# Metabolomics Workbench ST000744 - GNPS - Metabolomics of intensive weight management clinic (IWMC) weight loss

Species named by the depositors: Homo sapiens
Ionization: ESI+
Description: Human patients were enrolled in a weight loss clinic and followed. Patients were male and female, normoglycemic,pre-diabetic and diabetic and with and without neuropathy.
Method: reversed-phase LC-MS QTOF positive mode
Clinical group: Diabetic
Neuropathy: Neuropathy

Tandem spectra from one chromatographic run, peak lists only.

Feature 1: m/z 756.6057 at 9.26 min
Product m/z | 756.6116 | 700.6770 | 696.5866 | 636.5442 | 397.2959 | 397.2861 | 365.1418 | 360.3464 | 337.2409 | 264.2757 | 184.0730
abundance | 100 | 1 | 23 | 1 | 1 | 1 | 1 | 1 | 11 | 1 | 3

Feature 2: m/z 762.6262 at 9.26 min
Product m/z | 745.6346 | 680.6202 | 601.5181 | 579.5195 | 575.5015 | 573.4885 | 547.4703 | 545.4556 | 519.4405 | 517.4244 | 491.4092 | 489.3946 | 465.3944 | 463.3763
abundance | 23 | 100 | 41 | 23 | 26 | 47 | 56 | 24 | 20 | 23 | 71 | 21 | 97 | 40

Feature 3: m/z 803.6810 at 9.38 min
Product m/z | 803.6863 | 785.7500 | 743.4487 | 687.5627 | 413.2681 | 411.9447 | 59.0634
abundance | 100 | 6 | 3 | 2 | 84 | 2 | 4

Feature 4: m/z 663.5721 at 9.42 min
Product m/z | 663.5621 | 661.3557 | 607.3887 | 551.3292 | 495.2643 | 439.2064 | 383.1378 | 369.3517 | 327.0717 | 295.2264 | 294.2036 | 293.2075 | 277.2232 | 277.2114
abundance | 100 | 2 | 56 | 56 | 60 | 16 | 5 | 40 | 4 | 12 | 2 | 3 | 3 | 3

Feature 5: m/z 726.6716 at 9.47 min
Product m/z | 726.6685 | 685.4709 | 685.4310 | 523.4708 | 509.4518 | 495.4422 | 481.4246 | 467.4186 | 467.3990 | 453.4234 | 453.3963 | 439.3713 | 326.3141 | 88.1128
abundance | 100 | 1 | 5 | 5 | 11 | 7 | 18 | 4 | 2 | 1 | 6 | 2 | 1 | 3

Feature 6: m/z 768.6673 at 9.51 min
Product m/z | 768.6785 | 766.2141 | 751.6242 | 750.7809 | 750.7275 | 732.7356 | 627.5203 | 601.5139 | 579.5233 | 578.4993 | 521.4519 | 341.3046 | 184.0706 | 151.0754
abundance | 100 | 3 | 7 | 3 | 9 | 3 | 3 | 3 | 2 | 3 | 3 | 3 | 6 | 4

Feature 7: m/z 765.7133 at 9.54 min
Product m/z | 576.5052 | 575.4976 | 550.4904 | 549.4852 | 548.4764 | 522.4606 | 520.4454 | 494.4265 | 493.4243 | 492.4124 | 491.4081 | 468.4149 | 467.4090 | 466.3965
abundance | 91 | 27 | 69 | 27 | 36 | 25 | 41 | 52 | 26 | 100 | 55 | 70 | 36 | 33

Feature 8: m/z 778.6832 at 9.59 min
Product m/z | 778.6797 | 761.6155 | 760.7419 | 743.6229 | 575.5031 | 547.4703 | 535.4718 | 519.4451 | 507.4430 | 505.4243 | 481.4265 | 479.4106 | 473.3291 | 221.0461
abundance | 100 | 3 | 6 | 29 | 12 | 4 | 3 | 4 | 11 | 8 | 7 | 4 | 8 | 5

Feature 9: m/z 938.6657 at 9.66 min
Product m/z | 938.6671 | 921.7465 | 903.7348 | 627.5300 | 626.5235 | 625.5172 | 624.5051 | 617.5060 | 603.5270 | 602.5222 | 601.5206 | 577.5079 | 575.5073 | 88.1139
abundance | 100 | 70 | 8 | 83 | 74 | 31 | 9 | 5 | 26 | 18 | 21 | 10 | 5 | 5

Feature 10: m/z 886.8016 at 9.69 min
Product m/z | 869.7216 | 851.7118 | 615.4957 | 613.4822 | 603.5328 | 601.5176 | 599.5009 | 589.4814 | 587.4661 | 577.5171 | 575.5013 | 573.4855 | 313.2733
abundance | 41 | 4 | 3 | 8 | 5 | 7 | 2 | 4 | 3 | 18 | 100 | 5 | 2

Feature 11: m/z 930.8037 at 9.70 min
Product m/z | 927.8264 | 913.7662 | 913.7048 | 872.6939 | 872.6669 | 848.6818 | 845.6673 | 772.6573 | 631.5346 | 619.5186 | 603.5299 | 597.4789 | 88.1139 | 59.0639
abundance | 3 | 7 | 7 | 11 | 13 | 100 | 7 | 3 | 5 | 3 | 6 | 3 | 10 | 5

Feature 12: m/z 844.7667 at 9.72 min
Product m/z | 827.7055 | 809.6937 | 601.5091 | 599.4952 | 598.4916 | 575.4951 | 573.4795 | 572.4755 | 571.4697 | 549.4789 | 548.4761 | 547.4661 | 546.4607 | 545.4541
abundance | 100 | 14 | 17 | 66 | 40 | 13 | 57 | 45 | 15 | 82 | 75 | 78 | 49 | 22

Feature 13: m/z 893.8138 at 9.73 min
Product m/z | 876.7156 | 622.4909 | 621.4883 | 620.5338 | 598.4926 | 597.4869 | 596.4747 | 594.5189 | 574.4937 | 573.4888 | 572.4753 | 571.4731 | 548.4761 | 547.4727
abundance | 82 | 54 | 22 | 23 | 29 | 14 | 27 | 13 | 100 | 46 | 45 | 26 | 58 | 40

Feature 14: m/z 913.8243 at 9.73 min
Product m/z | 896.7426 | 878.7282 | 616.5046 | 614.4858 | 613.4786 | 604.5377 | 603.5347 | 602.5222 | 601.5197 | 600.5063 | 599.5058
abundance | 40 | 3 | 4 | 6 | 3 | 11 | 5 | 100 | 58 | 5 | 3

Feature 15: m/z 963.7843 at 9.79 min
Product m/z | 963.7899 | 946.8541 | 946.7866 | 946.7473 | 903.6328 | 685.4329 | 652.5380 | 651.5301 | 650.5229 | 649.5106 | 626.5169 | 616.5015 | 573.4742 | 88.1120
abundance | 100 | 2 | 3 | 6 | 2 | 4 | 16 | 9 | 8 | 4 | 2 | 3 | 2 | 3

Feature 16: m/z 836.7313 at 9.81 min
Product m/z | 836.7237 | 819.7144 | 605.5482 | 577.5190 | 563.4696 | 551.5032 | 549.4852 | 545.4557 | 523.4679 | 313.2730 | 88.1126
abundance | 100 | 4 | 1 | 12 | 5 | 48 | 13 | 3 | 13 | 4 | 2

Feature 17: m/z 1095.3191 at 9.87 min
Product m/z | 1095.3236 | 1035.6571 | 1030.8706 | 999.8079 | 952.7886 | 950.7573 | 950.7116 | 925.7432 | 899.7115 | 874.6976 | 850.7327 | 849.7115 | 184.0778 | 59.0618
abundance | 100 | 1 | 1 | 2 | 2 | 1 | 2 | 3 | 3 | 4 | 1 | 6 | 2 | 2

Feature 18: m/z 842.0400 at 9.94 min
Product m/z | 825.7004 | 627.5256 | 605.5440 | 603.5276 | 581.5386 | 578.5150 | 577.5140 | 575.5182 | 575.4888 | 571.4551 | 545.4584 | 543.4433 | 521.4657 | 313.2695
abundance | 100 | 47 | 19 | 65 | 24 | 18 | 33 | 23 | 69 | 18 | 53 | 67 | 96 | 31

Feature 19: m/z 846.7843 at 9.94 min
Product m/z | 829.7181 | 811.7085 | 601.5101 | 600.5066 | 575.4938 | 574.4916 | 573.4805 | 572.4751 | 551.4930 | 550.4899 | 549.4811 | 548.4747 | 547.4681 | 546.4591
abundance | 99 | 21 | 68 | 46 | 90 | 73 | 86 | 55 | 79 | 79 | 100 | 77 | 50 | 24

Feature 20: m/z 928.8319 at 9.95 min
Product m/z | 928.8235 | 911.7075 | 910.8421 | 648.6343 | 601.5174 | 102.1279
abundance | 100 | 5 | 2 | 1 | 1 | 20

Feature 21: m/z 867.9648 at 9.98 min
Product m/z | 851.7085 | 623.5060 | 601.5087 | 597.4677 | 595.4724 | 580.5278 | 579.5283 | 578.5253 | 577.5176 | 552.4882 | 547.4739 | 523.4727 | 311.2385 | 293.2290
abundance | 19 | 30 | 5 | 5 | 28 | 18 | 22 | 7 | 7 | 6 | 6 | 100 | 11 | 6

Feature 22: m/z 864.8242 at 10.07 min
Product m/z | 847.7418 | 605.5518 | 591.4951 | 579.5363 | 577.5171 | 575.4975 | 565.4803 | 551.5023 | 549.4855 | 88.1132
abundance | 14 | 4 | 8 | 13 | 100 | 5 | 3 | 95 | 18 | 18

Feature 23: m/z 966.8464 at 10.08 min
Product m/z | 966.8398 | 949.8250 | 949.7759 | 693.5359 | 655.5648 | 653.5359 | 651.5359 | 631.5656 | 627.5485 | 625.5200 | 599.4977 | 577.5181 | 575.5047 | 88.1128
abundance | 100 | 1 | 3 | 1 | 2 | 1 | 1 | 1 | 1 | 1 | 1 | 13 | 6 | 12

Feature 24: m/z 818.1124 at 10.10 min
Product m/z | 800.7858 | 799.7567 | 580.5638 | 575.5297 | 575.4969 | 573.4882 | 551.4930 | 549.5091 | 547.4679 | 545.4412 | 534.5175 | 523.4810 | 521.4605 | 184.0726
abundance | 100 | 24 | 20 | 27 | 61 | 67 | 20 | 73 | 66 | 52 | 26 | 39 | 97 | 55

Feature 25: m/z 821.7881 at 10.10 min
Product m/z | 804.7148 | 604.5371 | 578.5216 | 577.5182 | 576.5055 | 575.5026 | 550.4896 | 549.4862 | 548.4741 | 547.4711 | 524.4738 | 523.4710 | 522.4591 | 521.4561
abundance | 12 | 7 | 25 | 11 | 90 | 53 | 75 | 46 | 100 | 68 | 82 | 60 | 56 | 34

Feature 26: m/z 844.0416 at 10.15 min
Product m/z | 827.6843 | 826.6950 | 603.5325 | 599.5013 | 577.5178 | 575.4827 | 573.4985 | 573.4810 | 571.4666 | 549.4611 | 547.4606 | 545.4652 | 523.4818 | 184.0737
abundance | 90 | 34 | 29 | 95 | 75 | 28 | 56 | 51 | 37 | 27 | 68 | 100 | 58 | 32

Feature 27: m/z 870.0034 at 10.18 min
Product m/z | 853.7026 | 852.6885 | 625.5205 | 603.5143 | 599.5048 | 597.4792 | 589.5997 | 588.5925 | 575.4998 | 573.4822 | 571.4747 | 547.4755 | 523.4749 | 233.1846
abundance | 29 | 24 | 33 | 57 | 100 | 70 | 45 | 30 | 61 | 78 | 30 | 47 | 74 | 29

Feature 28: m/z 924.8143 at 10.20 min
Product m/z | 907.7689 | 651.5267 | 650.5219 | 627.5302 | 625.5130 | 624.5058 | 603.5270 | 602.5222 | 601.5189 | 579.5239 | 578.5219 | 577.5123 | 576.5063 | 575.5038
abundance | 100 | 40 | 29 | 53 | 52 | 30 | 49 | 40 | 31 | 55 | 62 | 79 | 66 | 25

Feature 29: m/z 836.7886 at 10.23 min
Product m/z | 579.5265 | 577.5085 | 576.5056 | 565.5070 | 564.5049 | 563.4931 | 562.4899 | 561.4855 | 551.4896 | 550.4897 | 539.4915 | 538.4895 | 537.4779 | 536.4735
abundance | 20 | 86 | 61 | 43 | 39 | 100 | 74 | 21 | 40 | 26 | 61 | 57 | 61 | 37

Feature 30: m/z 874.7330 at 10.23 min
Product m/z | 857.7515 | 839.7387 | 603.5283 | 602.5214 | 601.5115 | 600.5071 | 599.5036 | 579.5253 | 578.5223 | 577.5122 | 576.5067 | 575.4988 | 574.4916 | 573.4883
abundance | 86 | 15 | 24 | 14 | 100 | 75 | 23 | 69 | 65 | 94 | 68 | 82 | 46 | 16

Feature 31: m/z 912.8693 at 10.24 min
Product m/z | 895.7675 | 894.8582 | 650.6422 | 639.5295 | 632.6333 | 630.6185 | 625.5123 | 615.5278 | 614.6176 | 613.5122 | 591.5268 | 590.5214 | 589.5181 | 564.5063
abundance | 29 | 91 | 11 | 6 | 100 | 9 | 8 | 8 | 8 | 11 | 25 | 21 | 9 | 7

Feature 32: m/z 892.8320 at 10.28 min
Product m/z | 892.8229 | 889.9839 | 875.7849 | 619.5278 | 612.6065 | 605.5488 | 593.5143 | 579.5332 | 577.5184 | 576.5084 | 575.5020 | 549.4869 | 262.2522 | 88.1131
abundance | 100 | 1 | 1 | 2 | 1 | 5 | 1 | 1 | 23 | 1 | 5 | 1 | 1 | 22

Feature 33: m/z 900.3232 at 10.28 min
Product m/z | 883.7646 | 882.7591 | 627.5249 | 626.5204 | 604.5354 | 603.5273 | 602.5192 | 601.5135 | 600.5060 | 599.4997 | 579.5246 | 578.5212 | 577.5159 | 576.5048
abundance | 56 | 28 | 43 | 53 | 21 | 30 | 27 | 49 | 47 | 22 | 54 | 100 | 56 | 24

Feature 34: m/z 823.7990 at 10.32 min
Product m/z | 821.1247 | 806.7281 | 578.5219 | 577.5188 | 552.5070 | 551.5029 | 550.4902 | 549.4873 | 524.4750 | 523.4717 | 522.4564
abundance | 2 | 4 | 53 | 22 | 39 | 19 | 100 | 55 | 54 | 33 | 2

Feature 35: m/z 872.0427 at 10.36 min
Product m/z | 855.7480 | 854.7407 | 605.5426 | 601.5149 | 600.5103 | 599.5010 | 577.5211 | 576.5348 | 576.5017 | 575.5046 | 574.4886 | 573.4852 | 551.5048 | 313.2741
abundance | 46 | 10 | 6 | 27 | 5 | 77 | 29 | 7 | 5 | 100 | 7 | 33 | 35 | 7

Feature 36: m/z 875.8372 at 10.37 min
Product m/z | 872.9950 | 858.7596 | 840.7505 | 604.5322 | 603.5359 | 602.5190 | 601.5150 | 578.5177 | 577.5143 | 576.5031 | 575.4995 | 313.2732 | 265.2518 | 263.2362
abundance | 8 | 57 | 10 | 32 | 18 | 100 | 69 | 85 | 69 | 89 | 67 | 5 | 6 | 11

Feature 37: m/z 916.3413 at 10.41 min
Product m/z | 916.3373 | 614.8945 | 613.8910 | 612.8849 | 611.8782 | 610.8724
abundance | 100 | 3 | 27 | 59 | 64 | 8

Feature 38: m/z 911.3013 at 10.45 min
Product m/z | 911.3118 | 905.7494 | 829.7260 | 629.5482 | 625.5206 | 613.8953 | 612.8975 | 610.8751 | 609.8764 | 608.8605 | 607.8625 | 607.8423 | 606.8447 | 578.5254
abundance | 100 | 18 | 7 | 6 | 4 | 4 | 7 | 9 | 4 | 13 | 7 | 5 | 15 | 5

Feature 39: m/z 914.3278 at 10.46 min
Product m/z | 914.3232 | 897.7886 | 896.8697 | 895.8651 | 634.6449 | 632.6310 | 627.5347 | 617.5495 | 615.5332 | 611.8821 | 610.8721 | 609.8658 | 601.5179 | 592.5375
abundance | 100 | 32 | 40 | 20 | 29 | 18 | 16 | 68 | 84 | 17 | 24 | 19 | 58 | 19

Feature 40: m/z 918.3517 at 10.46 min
Product m/z | 918.3510 | 614.8940 | 613.8917 | 612.8863 | 603.5347 | 577.5192
abundance | 100 | 7 | 72 | 6 | 5 | 2

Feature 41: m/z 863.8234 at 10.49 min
Product m/z | 604.5352 | 603.5304 | 592.5411 | 591.5323 | 590.5225 | 589.5167 | 578.5208 | 577.5189 | 576.5049 | 575.4962 | 566.5190 | 565.5169 | 564.5057 | 563.5006
abundance | 27 | 11 | 16 | 9 | 100 | 48 | 62 | 33 | 45 | 28 | 44 | 23 | 96 | 53

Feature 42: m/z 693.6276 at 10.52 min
Product m/z | 693.6300 | 676.6227 | 676.5941 | 372.3602 | 371.3587 | 370.3533 | 369.3527 | 244.2156 | 162.1373 | 148.1203 | 147.1154 | 135.1154
abundance | 61 | 2 | 2 | 39 | 100 | 93 | 22 | 2 | 2 | 2 | 3 | 2

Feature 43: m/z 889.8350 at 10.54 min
Product m/z | 872.7870 | 871.8654 | 616.5386 | 615.6307 | 604.5411 | 603.5313 | 602.5195 | 601.5187 | 592.5355 | 591.5332 | 590.5204 | 589.5190 | 577.5167 | 576.5114
abundance | 13 | 100 | 22 | 14 | 16 | 17 | 40 | 17 | 49 | 22 | 59 | 26 | 12 | 10

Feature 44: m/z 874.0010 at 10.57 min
Product m/z | 856.8387 | 856.7281 | 617.6431 | 616.6263 | 602.5247 | 601.5184 | 600.5057 | 599.4998 | 577.5128 | 576.5036 | 575.5046 | 574.4929 | 573.5108 | 573.4846
abundance | 15 | 34 | 12 | 12 | 21 | 69 | 51 | 23 | 65 | 73 | 100 | 36 | 13 | 13

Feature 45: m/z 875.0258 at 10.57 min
Product m/z | 871.9905 | 857.7546 | 839.7366 | 603.5298 | 602.5209 | 601.5172 | 578.5148 | 577.5174 | 576.5027 | 575.5022 | 263.2383
abundance | 2 | 13 | 3 | 20 | 6 | 100 | 5 | 86 | 7 | 100 | 3

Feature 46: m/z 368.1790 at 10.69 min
Product m/z | 351.2545 | 323.3146 | 257.2249 | 245.2216 | 243.2129 | 233.2250 | 203.1813 | 160.1232 | 159.1162 | 147.1199 | 102.0918 | 90.1188 | 89.1164 | 88.1126
abundance | 5 | 16 | 4 | 6 | 4 | 5 | 4 | 5 | 5 | 5 | 5 | 12 | 48 | 100

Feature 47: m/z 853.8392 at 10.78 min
Product m/z | 580.5378 | 579.5344 | 552.5064 | 551.5029
abundance | 100 | 49 | 54 | 30

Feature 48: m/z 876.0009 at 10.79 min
Product m/z | 858.8682 | 858.7607 | 604.5384 | 603.5317 | 602.5199 | 601.5139 | 578.5189 | 577.5165 | 576.5055 | 575.4971 | 339.2838 | 264.2377 | 263.2358
abundance | 4 | 24 | 13 | 31 | 96 | 47 | 94 | 86 | 100 | 59 | 2 | 3 | 3

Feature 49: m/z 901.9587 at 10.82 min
Product m/z | 884.7798 | 628.5322 | 605.5543 | 604.6384 | 604.5344 | 603.5334 | 602.6265 | 602.5248 | 601.5178 | 600.5200 | 599.4927 | 580.5382 | 578.5257 | 577.5166
abundance | 26 | 13 | 6 | 6 | 55 | 52 | 9 | 100 | 42 | 13 | 8 | 7 | 9 | 8

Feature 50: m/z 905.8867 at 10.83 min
Product m/z | 902.9432 | 888.8081 | 632.5699 | 631.5657 | 608.5688 | 607.5653 | 606.5519 | 605.5493 | 604.5380 | 603.5339 | 578.5209 | 577.5185 | 576.5050 | 575.5026
abundance | 3 | 8 | 20 | 8 | 19 | 10 | 100 | 65 | 84 | 51 | 12 | 7 | 5 | 3

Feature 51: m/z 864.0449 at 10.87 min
Product m/z | 846.8027 | 846.7717 | 606.5349 | 604.5399 | 603.5406 | 590.5555 | 589.5553 | 578.5229 | 577.5218 | 577.5002 | 576.4993 | 575.5138 | 564.5413 | 563.5381
abundance | 16 | 7 | 3 | 5 | 2 | 100 | 44 | 24 | 7 | 4 | 2 | 3 | 90 | 50

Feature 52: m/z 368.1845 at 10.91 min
Product m/z | 323.3087 | 287.2704 | 283.1378 | 259.2354 | 257.2270 | 219.2141 | 161.1333 | 149.1348 | 133.0973 | 102.1279 | 90.1199 | 89.1159 | 88.1137
abundance | 5 | 3 | 5 | 6 | 9 | 6 | 5 | 6 | 3 | 4 | 6 | 64 | 100

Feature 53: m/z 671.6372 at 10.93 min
Product m/z | 372.3642 | 371.3579 | 370.3564 | 369.3732 | 369.3498 | 303.2250 | 259.2357 | 244.2071 | 215.1850 | 161.1307 | 149.1196
abundance | 43 | 100 | 71 | 3 | 26 | 7 | 5 | 4 | 3 | 2 | 3

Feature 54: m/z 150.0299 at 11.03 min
Product m/z | 150.0275 | 122.0316 | 121.0318 | 94.0376 | 93.0327 | 81.0292 | 68.0571 | 66.0439 | 65.0401 | 53.0041
abundance | 100 | 14 | 5 | 7 | 3 | 1 | 1 | 12 | 8 | 1

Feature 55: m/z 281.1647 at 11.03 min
Product m/z | 281.1646 | 207.0921 | 206.0882 | 205.0843 | 151.0281 | 150.0264 | 149.0226 | 123.0350 | 122.0300 | 121.0298
abundance | 18 | 17 | 7 | 3 | 100 | 80 | 48 | 3 | 3 | 4

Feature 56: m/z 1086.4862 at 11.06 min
Product m/z | 1086.4921 | 1069.9692 | 1069.9250 | 1051.8306 | 1028.4197 | 1026.3978 | 938.8408 | 899.8320 | 635.9449 | 627.5401 | 577.5287 | 549.4709 | 341.3126 | 59.0624
abundance | 100 | 1 | 3 | 1 | 1 | 3 | 1 | 2 | 1 | 3 | 1 | 1 | 2 | 1

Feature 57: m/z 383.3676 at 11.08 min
Product m/z | 383.3654 | 301.2870 | 301.1421 | 247.2408 | 215.1750 | 203.1790 | 175.1508 | 163.1476 | 161.1320 | 149.1327 | 147.1190 | 135.1159 | 102.1298 | 81.0725
abundance | 100 | 7 | 73 | 3 | 3 | 3 | 3 | 3 | 5 | 4 | 6 | 3 | 3 | 3

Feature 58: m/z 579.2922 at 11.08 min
Product m/z | 579.2937 | 301.1414
abundance | 18 | 100

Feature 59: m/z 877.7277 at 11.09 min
Product m/z | 860.7820 | 604.5368 | 603.5308 | 580.5323 | 578.5223 | 577.5164 | 576.5036 | 575.5031
abundance | 4 | 64 | 35 | 3 | 100 | 56 | 3 | 4

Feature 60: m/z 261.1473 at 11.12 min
Product m/z | 243.1381 | 242.9664 | 201.0634 | 160.0369 | 160.0037 | 141.0021 | 140.0067 | 139.9947 | 107.0877 | 99.9805 | 98.9758
abundance | 20 | 74 | 63 | 40 | 8 | 71 | 34 | 15 | 13 | 6 | 100

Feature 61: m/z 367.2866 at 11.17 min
Product m/z | 322.3087 | 89.1158 | 88.1125
abundance | 3 | 33 | 100

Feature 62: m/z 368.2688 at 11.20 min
Product m/z | 368.2674 | 323.3108 | 281.1574 | 199.9693 | 102.0913 | 90.1193 | 89.1166 | 88.1120
abundance | 55 | 5 | 3 | 5 | 2 | 8 | 41 | 100

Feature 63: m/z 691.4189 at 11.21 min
Product m/z | 691.4169 | 413.2665 | 370.3534 | 369.3530 | 301.1412
abundance | 40 | 100 | 29 | 23 | 29

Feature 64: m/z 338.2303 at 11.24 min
Product m/z | 321.3058 | 321.1948 | 279.1656 | 246.1876 | 198.1909 | 191.1871 | 149.0248 | 88.1149 | 81.0683 | 60.0907 | 60.0823 | 60.0651 | 59.0627
abundance | 36 | 4 | 15 | 7 | 2 | 8 | 21 | 12 | 5 | 8 | 33 | 20 | 100

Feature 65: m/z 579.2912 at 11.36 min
Product m/z | 579.2936 | 301.1411
abundance | 19 | 100

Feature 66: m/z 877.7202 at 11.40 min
Product m/z | 860.7720 | 604.5384 | 603.5354 | 580.5289 | 579.5286 | 578.5211 | 577.5170 | 576.5040
abundance | 4 | 68 | 27 | 2 | 3 | 100 | 54 | 4

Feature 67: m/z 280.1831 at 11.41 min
Product m/z | 206.0885 | 205.0857 | 150.0262 | 149.0229 | 122.0316 | 121.0280
abundance | 16 | 6 | 100 | 100 | 5 | 5

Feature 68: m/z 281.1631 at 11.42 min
Product m/z | 207.0912 | 206.0893 | 205.0857 | 151.0283 | 150.0267 | 149.0228 | 123.0339 | 122.0340 | 121.0282
abundance | 18 | 6 | 5 | 100 | 69 | 54 | 3 | 4 | 5

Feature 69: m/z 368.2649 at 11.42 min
Product m/z | 368.2686 | 323.3119 | 302.1394 | 199.9665 | 90.1186 | 89.1160 | 88.1124 | 88.0794
abundance | 51 | 2 | 2 | 5 | 5 | 47 | 100 | 3

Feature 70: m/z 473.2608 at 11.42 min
Product m/z | 473.2644 | 455.9607 | 414.2889 | 413.2732 | 413.2482 | 413.0373 | 301.1528 | 88.1085 | 59.0601
abundance | 100 | 1 | 3 | 35 | 2 | 3 | 3 | 1 | 10

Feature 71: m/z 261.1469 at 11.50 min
Product m/z | 261.1501 | 242.9746 | 201.0689 | 160.0467 | 160.0320 | 159.9973 | 158.9950 | 139.9974 | 120.9871 | 112.9618 | 99.9781 | 98.9739 | 83.0875
abundance | 100 | 77 | 32 | 15 | 42 | 17 | 29 | 46 | 17 | 17 | 63 | 74 | 14

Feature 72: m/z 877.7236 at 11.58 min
Product m/z | 860.7756 | 604.5374 | 603.5348 | 580.5333 | 579.5294 | 578.5224 | 577.5161 | 576.5066 | 575.5051
abundance | 4 | 68 | 29 | 3 | 3 | 100 | 57 | 4 | 2

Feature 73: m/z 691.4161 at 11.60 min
Product m/z | 691.4182 | 413.2663 | 370.3553 | 369.3517 | 301.1407
abundance | 35 | 100 | 10 | 8 | 29

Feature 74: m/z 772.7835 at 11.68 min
Product m/z | 772.7927 | 755.7635 | 643.6353 | 571.6354 | 492.5514 | 489.4488 | 475.5240 | 447.4841 | 447.4312 | 298.2748 | 279.2304 | 184.0732 | 111.1167 | 97.1016
abundance | 100 | 69 | 4 | 3 | 6 | 2 | 31 | 2 | 2 | 4 | 5 | 3 | 2 | 2

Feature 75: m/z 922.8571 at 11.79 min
Product m/z | 922.8534 | 920.5982 | 905.8582 | 905.7488 | 651.6112 | 649.5936 | 649.5121 | 623.5775 | 601.5173 | 577.5207 | 575.5043 | 537.4912 | 369.3477 | 367.3379
abundance | 100 | 2 | 2 | 4 | 6 | 33 | 3 | 88 | 2 | 9 | 3 | 2 | 4 | 3
